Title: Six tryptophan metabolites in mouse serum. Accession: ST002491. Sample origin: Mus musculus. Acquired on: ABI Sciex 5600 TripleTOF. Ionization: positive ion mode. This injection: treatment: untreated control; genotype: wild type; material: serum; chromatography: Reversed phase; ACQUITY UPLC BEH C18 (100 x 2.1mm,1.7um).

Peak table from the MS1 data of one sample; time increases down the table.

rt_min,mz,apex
12.40,476.309,2.9e2
12.40,547.349,2.6e2
12.40,184.986,2.0e2
12.40,214.114,1.9e2
12.44,956.270,3.2e2
12.44,110.009,2.1e2
12.47,237.149,1.6e3
12.47,299.185,3.6e2
12.47,193.159,3.5e2
12.51,373.222,1.8e3
12.51,337.202,8.7e2
12.51,500.307,4.8e2
12.51,425.313,3.4e2
12.55,476.278,1.5e3
12.55,457.335,1.2e3
12.55,483.314,9.6e2
12.55,511.346,7.9e2
12.55,251.183,7.4e2
12.55,435.326,7.3e2
12.55,464.285,7.0e2
12.55,313.162,6.9e2
12.55,503.336,6.7e2
12.55,293.174,5.5e2
12.55,439.322,4.1e2
12.55,269.248,4.1e2
12.55,425.166,3.9e2
12.55,233.116,3.7e2
12.55,555.297,3.6e2
12.55,424.289,2.9e2
12.55,454.300,2.7e2
12.55,138.978,2.3e2
12.59,325.200,1.1e3
12.59,263.164,9.0e2
12.59,281.174,9.0e2
12.59,359.205,6.8e2
12.59,558.320,6.6e2
12.59,285.206,6.2e2
12.59,323.185,5.9e2
12.59,440.326,5.1e2
12.59,369.189,5.0e2
12.59,506.289,4.3e2
12.59,289.140,4.3e2
12.59,140.068,4.2e2
12.59,323.223,3.4e2
12.59,195.139,3.3e2
12.59,327.181,2.8e2
12.59,145.955,1.9e2
12.63,579.424,5.4e2
12.63,383.187,5.0e2
12.63,463.306,4.9e2
12.63,313.143,2.7e2
12.67,358.296,2.1e3
12.67,269.137,3.8e2
12.67,427.211,3.7e2
12.67,118.086,3.2e2
12.67,351.181,2.7e2
12.71,311.186,1.6e3
12.71,414.322,9.4e2
12.71,327.215,8.7e2
12.71,333.167,8.5e2
12.75,368.151,1.5e3
12.75,335.220,1.3e3
12.75,309.225,1.1e3
12.75,369.156,6.2e2
12.75,319.189,6.1e2
12.75,335.127,4.5e2
12.75,275.165,3.5e2
12.75,209.154,2.9e2
12.79,475.286,8.5e2
12.79,495.319,3.6e2
12.79,227.089,3.1e2
12.83,560.335,5.8e2
12.83,502.327,4.5e2
12.83,384.232,4.1e2
12.83,223.171,4.0e2
12.83,361.201,3.5e2
12.87,469.293,7.6e2
12.87,433.333,5.6e2
12.87,217.106,4.3e2
12.91,379.245,2.1e3
12.91,489.308,6.7e2
12.91,329.159,5.6e2
12.91,355.250,4.9e2
12.91,528.376,3.4e2
12.91,423.240,3.2e2
12.91,100.956,2.7e2
12.95,271.152,1.2e3
12.95,351.254,1.1e3
12.95,509.282,1.1e3
12.95,359.211,1.1e3
12.95,425.311,1.0e3
12.95,505.332,6.7e2
12.95,265.180,5.9e2
12.95,533.357,5.8e2
12.95,431.387,4.9e2
12.95,585.338,4.5e2
12.95,193.159,4.2e2
12.95,309.169,2.8e2
12.99,485.327,1.2e3
12.99,447.296,8.1e2
12.99,812.539,5.6e2
12.99,279.160,4.3e2
12.99,244.192,4.3e2
12.99,85.940,4.0e2
12.99,526.371,3.1e2
12.99,150.128,2.9e2
13.03,501.280,8.0e2
13.03,329.194,7.3e2
13.03,401.218,6.0e2
13.03,534.320,5.9e2
13.03,373.270,5.6e2
13.07,295.192,9.5e2
13.07,319.163,7.9e2
13.07,423.330,7.0e2
13.11,488.302,1.3e3
13.11,315.179,1.1e3
13.11,483.251,9.7e2
13.11,473.267,7.7e2
13.11,299.148,6.6e2
13.11,426.311,5.7e2
13.11,702.564,5.0e2
13.15,369.226,1.9e3
13.15,297.242,1.4e3
13.15,301.164,7.7e2
13.15,243.121,6.9e2
13.15,387.237,6.9e2
13.15,311.222,6.8e2
13.15,484.354,6.1e2
13.15,367.339,6.1e2
13.15,313.140,5.4e2
13.19,167.070,1.5e3
13.19,474.263,9.4e2
13.19,401.343,9.1e2
13.19,623.320,8.1e2
13.19,319.225,4.7e2
13.19,108.080,3.8e2
13.23,584.336,1.2e3
13.23,601.337,9.6e2
13.23,409.281,7.3e2
13.23,305.164,4.7e2
13.27,764.544,1.3e3
13.27,583.327,1.2e3
13.27,581.310,9.7e2
13.27,717.593,9.3e2
13.27,273.168,7.9e2
13.31,122.096,1.6e3
13.31,385.348,1.1e3
13.31,251.199,1.0e3
13.31,825.577,9.7e2
13.31,126.963,9.4e2
13.31,499.331,9.3e2
13.31,365.182,9.2e2
13.31,257.137,8.1e2
13.31,888.564,7.5e2
13.35,487.300,2.0e3
13.35,876.528,1.8e3
13.35,535.335,1.6e3
13.35,363.185,1.6e3
13.35,730.542,1.6e3
13.35,249.186,1.5e3
13.35,920.561,1.3e3
13.35,467.319,1.3e3
13.35,560.330,1.2e3
13.35,389.253,1.1e3
13.35,729.595,1.0e3
13.35,143.959,9.8e2
13.35,505.316,9.6e2
13.35,321.241,9.3e2
13.35,353.231,8.5e2
13.35,612.372,8.1e2
13.35,783.571,8.0e2
13.35,526.378,7.8e2
13.35,285.132,7.4e2
13.35,707.564,7.2e2
13.35,313.165,6.9e2
13.35,355.248,6.6e2
13.35,359.207,6.5e2
13.39,397.184,2.0e3
13.39,816.575,1.2e3
13.39,471.342,1.2e3
13.39,882.623,1.1e3
13.39,469.365,8.7e2
13.39,328.322,8.4e2
13.39,930.573,8.2e2
13.43,727.425,1.6e3
13.43,309.205,1.3e3
13.43,704.576,1.2e3
13.43,722.424,1.1e3
13.43,289.253,8.5e2
13.43,784.586,7.7e2
13.46,852.551,1.2e3
13.54,724.410,1.4e3
13.54,820.585,9.4e2
13.58,558.288,2.1e3
13.58,768.552,1.9e3
13.58,610.379,1.9e3
13.58,876.538,1.8e3
13.58,744.452,1.8e3
13.58,692.418,1.7e3
13.58,741.441,1.5e3
